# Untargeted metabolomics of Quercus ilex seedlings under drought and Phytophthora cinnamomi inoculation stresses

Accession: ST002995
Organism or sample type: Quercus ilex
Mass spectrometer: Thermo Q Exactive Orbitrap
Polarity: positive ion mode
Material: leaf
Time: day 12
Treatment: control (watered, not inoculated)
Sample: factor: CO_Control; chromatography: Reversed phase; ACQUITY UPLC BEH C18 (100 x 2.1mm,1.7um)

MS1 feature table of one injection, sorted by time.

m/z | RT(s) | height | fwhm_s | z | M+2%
381.2603 | 508 | 1.7e6 | 3 | 1 | -
847.1827 | 508 | 5.7e6 | 3 | 1 | 14
825.2010 | 508 | 4.5e6 | 3 | 1 | 14
432.0774 | 508 | 1.4e6 | 3 | 2 | -
317.1718 | 508 | 1.5e6 | 3 | 1 | -
84.9594 | 509 | 1.2e7 | 4 | - | -
125.9860 | 509 | 8.6e6 | 24 | - | -
182.0231 | 509 | 1.5e6 | 198 | - | -
279.0987 | 509 | 1.4e6 | 3 | - | -
191.1426 | 509 | 1.8e6 | 3 | 1 | -
437.1925 | 510 | 4.9e6 | 3 | 1 | 4
415.2106 | 510 | 1.7e6 | 3 | 1 | -
365.2654 | 510 | 2.4e6 | 10 | 1 | -
84.9594 | 511 | 1.2e7 | 4 | 1 | -
673.3910 | 511 | 2.8e6 | 3 | 1 | 15
123.1165 | 511 | 2.0e6 | 4 | 1 | -
497.2135 | 512 | 3.5e6 | 3 | 1 | -
181.1219 | 512 | 1.7e6 | 3 | 1 | -
245.1144 | 512 | 1.0e7 | 3 | 1 | -
105.0333 | 512 | 3.3e6 | 3 | 1 | -
167.0699 | 512 | 1.5e6 | 3 | - | -
425.2500 | 512 | 1.5e6 | 6 | 1 | -
293.2833 | 513 | 2.4e6 | 4 | 1 | -
347.3148 | 513 | 1.4e6 | 4 | 1 | -
275.1611 | 515 | 1.4e6 | 3 | 1 | -
527.3180 | 517 | 8.7e6 | 4 | 1 | -
555.2765 | 517 | 8.8e6 | 3 | 1 | 6
203.1791 | 517 | 5.4e6 | 4 | 1 | -
253.1405 | 517 | 2.6e6 | 3 | 1 | -
205.1947 | 517 | 2.3e6 | 3 | 1 | -
286.1244 | 517 | 2.2e6 | 3 | 2 | -
84.9594 | 518 | 1.3e7 | 6 | 1 | -
847.1828 | 518 | 4.2e6 | 3 | 1 | 15
825.2011 | 518 | 3.9e6 | 3 | 1 | 16
432.0775 | 518 | 1.5e6 | 3 | 2 | -
299.1613 | 518 | 7.5e6 | 3 | 1 | -
221.1168 | 518 | 3.1e6 | 3 | 1 | -
277.1793 | 519 | 1.6e6 | 3 | 1 | -
111.1166 | 519 | 1.7e6 | 3 | - | -
199.1689 | 519 | 2.1e6 | 3 | 1 | -
437.1925 | 519 | 1.4e6 | 3 | 1 | -
221.1895 | 520 | 2.2e6 | 3 | 1 | -
261.1820 | 520 | 8.7e6 | 3 | 1 | -
125.9860 | 520 | 8.5e6 | 19 | - | -
553.2607 | 521 | 1.7e6 | 3 | 1 | -
84.9594 | 521 | 1.2e7 | 1 | - | -
172.1691 | 521 | 3.9e6 | 3 | 1 | -
194.1512 | 521 | 2.0e6 | 3 | 1 | -
263.1976 | 522 | 1.9e6 | 3 | 1 | -
309.2782 | 522 | 1.9e6 | 4 | 1 | -
673.3909 | 523 | 3.6e6 | 2 | 1 | 11
369.2968 | 523 | 3.1e6 | 3 | 1 | -
118.9787 | 524 | 6.6e6 | 192 | - | -
135.0799 | 524 | 2.4e6 | 1 | - | -
453.3351 | 524 | 1.5e6 | 3 | 1 | -
84.9594 | 524 | 1.3e7 | 4 | 1 | -
446.2527 | 525 | 7.7e6 | 3 | 1 | 4
119.0851 | 525 | 7.3e6 | 3 | 1 | -
476.2632 | 525 | 4.5e6 | 3 | 1 | 5
281.1378 | 525 | 4.3e6 | 3 | 1 | -
247.5956 | 525 | 2.1e6 | 3 | 2 | -
458.2525 | 525 | 1.9e6 | 3 | 1 | -
444.2371 | 525 | 1.8e6 | 4 | 1 | -
200.2369 | 525 | 9.5e6 | 3 | 1 | -
474.2840 | 525 | 9.3e6 | 3 | 1 | 5
243.0955 | 525 | 9.2e6 | 3 | 2 | -
846.4405 | 525 | 6.6e6 | 2 | 1 | 16
460.2683 | 525 | 5.8e6 | 4 | 1 | 5
135.0800 | 525 | 5.6e6 | 3 | 1 | -
499.1628 | 525 | 5.5e6 | 3 | 1 | 4
867.3697 | 525 | 3.6e6 | 3 | 1 | 22
483.2478 | 525 | 3.5e6 | 4 | 1 | -
434.1841 | 525 | 1.9e6 | 2 | 2 | -
488.2996 | 525 | 1.6e6 | 3 | 1 | -
227.0821 | 525 | 2.3e6 | 3 | 2 | -
236.0876 | 525 | 1.6e6 | 3 | 2 | -
462.2476 | 526 | 1.8e6 | 4 | 1 | -
294.2035 | 528 | 1.6e6 | 3 | 1 | -
272.2214 | 528 | 1.7e6 | 3 | 1 | -
249.1456 | 529 | 2.2e6 | 2 | 1 | -
419.2395 | 529 | 1.9e6 | 3 | 1 | -
227.1637 | 529 | 1.5e6 | 3 | 1 | -
263.1976 | 529 | 1.8e6 | 6 | 1 | -
293.1506 | 529 | 1.7e6 | 3 | 1 | -
557.2921 | 529 | 1.6e6 | 3 | 1 | -
819.4486 | 531 | 1.2e7 | 3 | 1 | 14
453.3353 | 531 | 9.8e6 | 3 | 1 | 5
228.1954 | 531 | 8.0e6 | 3 | 1 | -
513.3387 | 531 | 4.6e6 | 2 | 1 | -
489.3564 | 531 | 3.9e6 | 3 | 1 | 6
471.3460 | 531 | 2.8e6 | 3 | 1 | -
261.1820 | 531 | 2.3e6 | 4 | 1 | -
635.4141 | 531 | 2.1e6 | 3 | 1 | -
881.4187 | 531 | 2.0e6 | 3 | 1 | 14
814.4931 | 531 | 1.6e6 | 3 | 1 | -
537.2660 | 532 | 1.2e7 | 4 | 1 | 5
297.1820 | 532 | 2.0e6 | 3 | 1 | -
310.2347 | 532 | 1.4e6 | 3 | 1 | -
275.2001 | 532 | 1.4e6 | 3 | 1 | -
249.1819 | 536 | 3.3e6 | 3 | 1 | -
881.4187 | 536 | 2.0e6 | 3 | 1 | 15
819.4485 | 536 | 1.3e7 | 3 | 1 | 15
453.3353 | 536 | 9.5e6 | 3 | 1 | 5
277.1793 | 536 | 4.9e6 | 2 | 1 | -
489.3563 | 536 | 4.2e6 | 3 | 1 | 7
203.1062 | 536 | 3.7e6 | 2 | 1 | -
322.2369 | 536 | 3.5e6 | 2 | 1 | -
539.2824 | 536 | 3.1e6 | 5 | 1 | -
161.0957 | 536 | 3.0e6 | 3 | 1 | -
336.2525 | 536 | 2.8e6 | 3 | 1 | -
471.3459 | 536 | 2.6e6 | 3 | 1 | -
814.4930 | 536 | 1.9e6 | 2 | 1 | -
635.4140 | 536 | 1.9e6 | 3 | 1 | -
315.1350 | 536 | 1.6e6 | 3 | 1 | -
306.2056 | 536 | 1.6e6 | 2 | - | -
308.2213 | 536 | 1.6e6 | 2 | 1 | -
325.2706 | 536 | 4.0e6 | 4 | 1 | -
203.1790 | 537 | 4.6e6 | 4 | 1 | -
513.3386 | 537 | 3.3e6 | 4 | 1 | 5
532.3106 | 537 | 2.1e6 | 4 | - | -
359.2396 | 538 | 6.6e6 | 3 | 1 | -
354.2842 | 538 | 3.9e6 | 3 | 1 | -
415.2106 | 538 | 3.7e6 | 3 | 1 | -
453.1665 | 538 | 1.9e6 | 2 | 1 | -
149.0958 | 539 | 3.0e6 | 3 | 1 | -
657.3958 | 540 | 2.9e6 | 3 | 1 | 11
673.3909 | 540 | 1.2e7 | 3 | 1 | 10
553.2973 | 541 | 1.8e6 | 3 | 1 | -
91.0541 | 541 | 3.3e6 | 3 | - | -
173.9845 | 541 | 2.7e6 | 206 | - | -
249.1819 | 541 | 4.0e6 | 3 | 1 | -
303.1948 | 541 | 1.4e6 | 3 | 1 | -
162.9911 | 542 | 2.3e6 | 184 | - | -
351.2289 | 543 | 2.0e6 | 3 | 1 | 35
373.2109 | 543 | 1.9e6 | 3 | 1 | 35
383.2759 | 543 | 6.1e6 | 3 | 1 | -
241.1768 | 543 | 3.1e6 | 3 | 1 | -
292.2241 | 544 | 1.5e6 | 4 | 1 | -
221.1167 | 545 | 2.1e6 | 3 | 1 | -
309.2053 | 545 | 2.0e6 | 3 | 1 | -
349.2705 | 545 | 1.4e6 | 3 | 1 | -
325.2706 | 545 | 1.5e6 | 6 | - | -
673.3909 | 545 | 7.9e6 | 3 | 1 | 10
453.3352 | 545 | 1.6e6 | 2 | 1 | -
269.1718 | 547 | 1.4e6 | 3 | 1 | 28
553.2971 | 547 | 2.3e6 | 3 | 1 | -
235.1688 | 548 | 7.6e6 | 3 | 1 | -
257.1507 | 548 | 1.3e6 | 2 | - | -
331.1873 | 549 | 2.1e6 | 3 | 1 | -
338.2660 | 549 | 1.4e6 | 2 | 1 | -
277.1794 | 550 | 7.7e6 | 3 | 1 | -
503.2606 | 550 | 1.4e6 | 3 | 1 | -
299.1613 | 550 | 1.2e7 | 3 | 1 | 2
161.0957 | 550 | 1.6e6 | 3 | 1 | -
263.1976 | 551 | 2.0e6 | 3 | 1 | -
511.3386 | 551 | 1.5e6 | 3 | 1 | -
437.1925 | 552 | 3.9e6 | 3 | 1 | -
249.1845 | 554 | 1.9e6 | 3 | 1 | -
365.2767 | 554 | 7.4e6 | 3 | 1 | -
343.2949 | 554 | 7.1e6 | 3 | 1 | 3
345.2030 | 554 | 9.1e6 | 3 | 1 | -
323.2211 | 554 | 4.5e6 | 3 | 1 | -
281.1719 | 554 | 1.7e6 | 3 | 1 | -
539.2817 | 555 | 3.4e6 | 5 | - | -
351.2863 | 555 | 9.0e6 | 3 | 1 | 3
453.3354 | 555 | 1.9e6 | 3 | 1 | -
405.2240 | 556 | 1.5e6 | 3 | 1 | -
339.2500 | 556 | 1.5e6 | 3 | 1 | -
219.1739 | 556 | 1.6e6 | 3 | 1 | -
267.1562 | 557 | 2.7e6 | 3 | 1 | -
391.2447 | 557 | 1.6e6 | 3 | 1 | -
125.9860 | 557 | 8.6e6 | 28 | - | -
191.0851 | 557 | 4.9e6 | 3 | 1 | -
140.0679 | 557 | 2.1e6 | 43 | - | -
277.1194 | 557 | 2.0e6 | 3 | 1 | -
221.1506 | 558 | 1.6e6 | 2 | 1 | -
338.2658 | 560 | 1.8e6 | 2 | 1 | -
351.2862 | 561 | 9.3e6 | 4 | 1 | 2
242.2836 | 562 | 4.0e6 | 3 | 1 | -
391.2446 | 562 | 3.7e6 | 2 | 1 | -
289.1768 | 562 | 1.9e6 | 3 | 1 | -
249.1844 | 562 | 1.8e6 | 3 | 1 | -
313.2131 | 563 | 2.0e6 | 2 | 1 | -
511.3385 | 563 | 2.8e6 | 3 | 1 | -
289.1534 | 564 | 3.9e6 | 2 | 1 | -
267.1714 | 564 | 1.6e6 | 2 | 1 | -
228.2681 | 565 | 3.6e6 | 3 | 1 | -
331.1506 | 565 | 1.4e6 | 2 | 1 | -
74.0962 | 566 | 4.3e6 | 78 | - | -
90.9764 | 566 | 4.2e6 | 35 | - | -
317.1143 | 566 | 1.7e6 | 2 | 1 | -
305.2106 | 567 | 8.8e6 | 2 | 1 | -
361.1767 | 567 | 1.6e6 | 2 | 1 | -
351.0986 | 568 | 8.4e6 | 3 | 1 | 6
91.0538 | 568 | 2.6e6 | 2 | - | -
647.2603 | 568 | 2.0e6 | 2 | 1 | -
344.1849 | 568 | 1.6e6 | 2 | - | -
397.0950 | 568 | 1.4e6 | 3 | 1 | -
372.2162 | 568 | 1.4e6 | 2 | 1 | -
358.2003 | 568 | 1.4e6 | 2 | 1 | -
289.1532 | 569 | 2.0e6 | 2 | 1 | -
316.2839 | 569 | 1.7e6 | 3 | 1 | -
318.2397 | 569 | 6.2e6 | 5 | 1 | -
296.2580 | 569 | 1.6e6 | 3 | 1 | -
281.1719 | 570 | 4.5e6 | 3 | 1 | -
259.1898 | 570 | 1.5e6 | 3 | 1 | -
613.2761 | 570 | 2.9e6 | 3 | 1 | 11
337.2343 | 570 | 1.8e6 | 3 | - | -
363.1106 | 571 | 9.0e6 | 2 | 1 | -
338.2316 | 571 | 5.6e6 | 3 | 1 | -
310.2346 | 571 | 4.3e6 | 3 | 1 | -
369.1276 | 571 | 3.9e6 | 3 | 1 | -
395.1370 | 571 | 2.8e6 | 3 | 1 | -
310.2004 | 571 | 2.7e6 | 3 | - | -
121.0281 | 571 | 2.3e6 | 3 | - | -
288.2529 | 571 | 2.3e6 | 2 | 1 | -
347.1329 | 571 | 1.5e6 | 2 | 1 | -
317.1143 | 571 | 1.2e7 | 3 | 1 | 7
324.2161 | 571 | 3.8e6 | 3 | 1 | -
273.1817 | 572 | 1.5e6 | 2 | 1 | -
383.2032 | 575 | 3.3e6 | 3 | 1 | -
295.1664 | 575 | 1.9e6 | 2 | 1 | -
497.3592 | 575 | 1.6e6 | 2 | 1 | -
320.2554 | 576 | 7.7e6 | 3 | 1 | -
280.2630 | 576 | 2.0e6 | 3 | 1 | -
200.2006 | 576 | 1.3e7 | 3 | 1 | -
277.2158 | 576 | 1.3e7 | 3 | 1 | -
222.1824 | 576 | 1.1e7 | 2 | 1 | -
149.0229 | 577 | 1.1e7 | 12 | - | -
285.2419 | 577 | 1.7e6 | 3 | 1 | -
293.2081 | 577 | 4.1e6 | 3 | 1 | -
318.2397 | 582 | 6.1e6 | 4 | 1 | -
296.2579 | 582 | 1.6e6 | 5 | 1 | -
431.2547 | 582 | 3.3e6 | 3 | 1 | -
647.3389 | 582 | 2.3e6 | 5 | 1 | 10
391.2624 | 582 | 1.5e6 | 2 | 1 | -
235.1662 | 582 | 1.5e6 | 2 | - | -
324.2142 | 582 | 2.1e6 | 3 | 1 | -
326.3775 | 583 | 1.0e7 | 3 | 1 | -
365.2654 | 583 | 5.4e6 | 2 | 1 | -
401.2421 | 583 | 4.1e6 | 2 | 1 | 28
533.2787 | 583 | 1.8e6 | 2 | 1 | -
280.2630 | 584 | 3.8e6 | 3 | 1 | -
310.2371 | 584 | 6.2e6 | 2 | 1 | -
107.0489 | 584 | 1.8e6 | 2 | - | -
331.1664 | 584 | 1.7e6 | 2 | 1 | -
495.3435 | 584 | 1.5e6 | 3 | 1 | -
311.1613 | 585 | 2.3e6 | 3 | 1 | -
290.2322 | 585 | 3.2e6 | 2 | 1 | -
231.1587 | 585 | 2.2e6 | 2 | 1 | -
269.2082 | 586 | 8.5e6 | 2 | 1 | -
224.0558 | 587 | 2.7e6 | 3 | 1 | 11
284.3307 | 587 | 5.8e6 | 3 | 1 | -
431.2548 | 587 | 1.4e6 | 5 | 1 | -
199.1689 | 588 | 3.1e6 | 2 | 1 | -
318.2397 | 588 | 2.2e6 | 2 | - | -
111.1166 | 588 | 1.7e6 | 2 | - | -
304.2477 | 588 | 1.6e6 | 2 | - | -
313.2343 | 589 | 3.3e6 | 2 | 1 | -
310.1683 | 589 | 1.8e6 | 2 | - | -
264.1719 | 589 | 1.5e6 | 2 | - | -
453.3330 | 589 | 1.4e6 | 2 | 1 | -
324.2140 | 589 | 4.3e6 | 3 | 1 | -
172.1328 | 589 | 1.4e6 | 2 | - | -
90.9764 | 590 | 5.5e6 | 22 | - | -
315.1561 | 590 | 2.9e6 | 3 | 1 | -
497.3592 | 590 | 4.2e6 | 3 | 1 | -
319.2238 | 590 | 3.2e6 | 3 | 1 | -
357.2604 | 590 | 2.5e6 | 2 | 1 | -
279.2314 | 590 | 2.1e6 | 2 | 1 | -
311.1258 | 591 | 3.9e6 | 2 | 1 | -
320.2554 | 591 | 3.8e6 | 3 | 1 | -
401.2866 | 591 | 1.6e6 | 3 | 1 | -
309.2030 | 592 | 6.4e6 | 3 | 1 | -
269.2081 | 592 | 1.8e6 | 3 | 1 | -
287.2212 | 592 | 1.4e6 | 2 | 1 | -
317.2081 | 592 | 1.4e6 | 3 | - | -
425.2136 | 593 | 7.2e6 | 2 | 1 | 3
647.3389 | 594 | 2.4e6 | 3 | 1 | -
499.3748 | 594 | 1.9e6 | 2 | 1 | -
242.2837 | 594 | 1.8e6 | 3 | 1 | -
393.3078 | 595 | 4.1e6 | 2 | 1 | -
371.3260 | 595 | 3.0e6 | 2 | 1 | -
497.3098 | 595 | 1.9e6 | 3 | 1 | -
335.2573 | 595 | 1.8e6 | 2 | 1 | -
694.3997 | 595 | 3.4e6 | 2 | 1 | 8
350.1748 | 595 | 1.8e6 | 2 | 2 | -
405.2603 | 595 | 1.8e6 | 2 | 1 | -
402.3570 | 596 | 8.8e6 | 3 | 1 | -
449.2864 | 596 | 1.9e6 | 3 | 1 | -
322.2710 | 597 | 3.7e6 | 2 | 1 | -
493.3124 | 597 | 2.0e6 | 2 | 1 | -
394.3283 | 597 | 2.2e6 | 2 | 1 | -
537.3386 | 597 | 1.9e6 | 2 | 1 | -
581.3647 | 597 | 1.7e6 | 2 | 1 | -
324.2527 | 598 | 1.3e7 | 2 | 1 | 2
107.0489 | 598 | 7.0e6 | 2 | 1 | -
345.1819 | 598 | 4.7e6 | 2 | 1 | 7
195.1013 | 598 | 3.6e6 | 2 | 1 | -
251.1637 | 598 | 2.9e6 | 2 | 1 | -
149.0593 | 598 | 1.9e6 | 2 | - | -
625.3909 | 598 | 1.4e6 | 2 | 1 | -
499.3751 | 599 | 1.4e6 | 3 | 1 | -
325.1619 | 599 | 2.6e6 | 2 | - | -
397.2916 | 600 | 7.3e6 | 2 | 1 | -
591.2704 | 600 | 6.1e6 | 4 | 1 | 9
320.2554 | 600 | 5.7e6 | 3 | 1 | -
518.3230 | 600 | 4.3e6 | 2 | 1 | -
104.1067 | 600 | 2.7e6 | 2 | - | -
540.3049 | 600 | 2.5e6 | 2 | 1 | -
278.6387 | 600 | 2.0e6 | 2 | 2 | -
358.1635 | 601 | 8.2e6 | 2 | 2 | -
250.1409 | 601 | 3.0e6 | 2 | 1 | -
249.1819 | 601 | 1.8e6 | 3 | - | -
353.2679 | 601 | 1.1e7 | 2 | 1 | 3
322.2710 | 601 | 3.6e6 | 2 | 1 | -
694.3997 | 601 | 2.4e6 | 2 | 1 | -
725.3645 | 601 | 1.8e6 | 2 | 1 | -
476.2762 | 601 | 1.4e6 | 2 | 1 | -
321.2394 | 602 | 1.1e7 | 2 | 1 | -
281.2470 | 602 | 4.1e6 | 2 | 1 | -
299.2575 | 602 | 2.0e6 | 2 | 1 | -
319.2238 | 602 | 1.4e6 | 4 | 1 | -
140.0679 | 602 | 2.0e6 | 46 | - | -
307.2601 | 602 | 1.4e6 | 3 | 1 | -
274.2136 | 603 | 3.5e6 | 6 | 1 | -
194.1146 | 604 | 3.0e6 | 2 | - | -
532.3470 | 605 | 6.3e6 | 2 | 1 | 6
553.2761 | 605 | 4.0e6 | 2 | 1 | 9
497.3097 | 605 | 3.8e6 | 2 | 1 | -
599.2725 | 605 | 2.8e6 | 2 | 1 | -
335.2573 | 605 | 2.7e6 | 2 | 1 | -
261.2208 | 605 | 1.8e6 | 2 | 1 | 26
605.2896 | 605 | 1.8e6 | 2 | 1 | -
307.2237 | 605 | 1.4e6 | 3 | 1 | -
363.2861 | 605 | 9.7e6 | 2 | 1 | -
262.2136 | 605 | 2.5e6 | 3 | 1 | -
341.3043 | 605 | 2.3e6 | 2 | 1 | -
240.2316 | 605 | 1.6e6 | 3 | 1 | -
497.3593 | 606 | 3.7e6 | 6 | 1 | -
483.3800 | 606 | 2.0e6 | 3 | 1 | -
394.3283 | 606 | 3.2e6 | 2 | 1 | -
104.1067 | 606 | 6.7e6 | 2 | 1 | -
518.3231 | 606 | 5.3e6 | 2 | 1 | -
540.3052 | 606 | 3.0e6 | 3 | 1 | -
278.6386 | 606 | 2.5e6 | 2 | 2 | -
321.2394 | 607 | 3.9e6 | 3 | - | -
476.2762 | 607 | 1.4e6 | 2 | 1 | -
312.3618 | 608 | 4.5e6 | 3 | 1 | -
250.2136 | 608 | 3.8e6 | 2 | 1 | -
228.2317 | 608 | 3.0e6 | 2 | 1 | -
495.3435 | 610 | 1.3e7 | 3 | 1 | -
359.1714 | 610 | 5.1e6 | 2 | 2 | -
532.3470 | 610 | 4.8e6 | 2 | 1 | -
355.2836 | 610 | 3.6e6 | 2 | 1 | -
464.2691 | 610 | 1.7e6 | 5 | - | -
277.1374 | 610 | 1.2e7 | 2 | 2 | -
553.2763 | 610 | 3.2e6 | 2 | 1 | 11
599.2727 | 610 | 2.3e6 | 2 | 1 | 9
261.2208 | 610 | 2.0e6 | 2 | 1 | -
605.2897 | 610 | 1.7e6 | 2 | 1 | -
305.2451 | 610 | 1.6e6 | 7 | 1 | -
473.3617 | 610 | 1.5e6 | 2 | 1 | -
345.2393 | 610 | 4.8e6 | 2 | 1 | -
149.0229 | 611 | 3.5e6 | 25 | - | -
283.2627 | 612 | 2.5e6 | 2 | 1 | -
323.2551 | 612 | 6.1e6 | 2 | 1 | -
463.2656 | 612 | 5.7e6 | 5 | - | -
270.3150 | 612 | 3.6e6 | 3 | 1 | -
739.3803 | 612 | 2.6e6 | 2 | 1 | 11
477.4381 | 612 | 5.3e6 | 2 | 1 | -
312.1840 | 612 | 5.2e6 | 2 | 1 | -
266.1875 | 612 | 2.3e6 | 2 | - | -
381.2756 | 613 | 2.0e6 | 2 | 1 | -
430.3882 | 614 | 3.6e6 | 2 | 1 | -
371.1620 | 614 | 2.6e6 | 12 | 1 | -
194.1146 | 614 | 2.3e6 | 2 | - | -
172.1328 | 614 | 3.7e6 | 2 | 1 | -
368.2186 | 614 | 2.4e6 | 2 | 1 | -
316.2032 | 614 | 7.1e6 | 5 | 1 | 8
362.1995 | 614 | 2.6e6 | 4 | 1 | -
261.2209 | 614 | 2.5e6 | 3 | 1 | 16
262.2137 | 615 | 2.4e6 | 2 | 1 | -
701.3706 | 615 | 8.3e6 | 2 | 1 | 10
520.3389 | 615 | 2.4e6 | 2 | 1 | -
104.1067 | 615 | 1.8e6 | 2 | - | -
240.2316 | 615 | 1.6e6 | 2 | - | -
359.1714 | 615 | 2.8e6 | 2 | 2 | -
384.1927 | 615 | 2.6e6 | 2 | 1 | -
297.2396 | 616 | 3.0e6 | 4 | 1 | -
263.1977 | 617 | 1.5e6 | 2 | - | -
341.2656 | 617 | 6.5e6 | 3 | 1 | -
385.2916 | 617 | 8.9e6 | 4 | 1 | 3
497.3592 | 617 | 4.8e6 | 3 | 1 | -
380.3363 | 617 | 1.5e6 | 3 | 1 | -
429.3177 | 618 | 9.2e6 | 3 | 1 | 4
473.3439 | 618 | 6.7e6 | 4 | 1 | 5
353.2672 | 618 | 2.5e6 | 2 | 1 | -
367.2448 | 618 | 2.1e6 | 3 | 1 | -
391.2237 | 618 | 1.5e6 | 2 | - | -
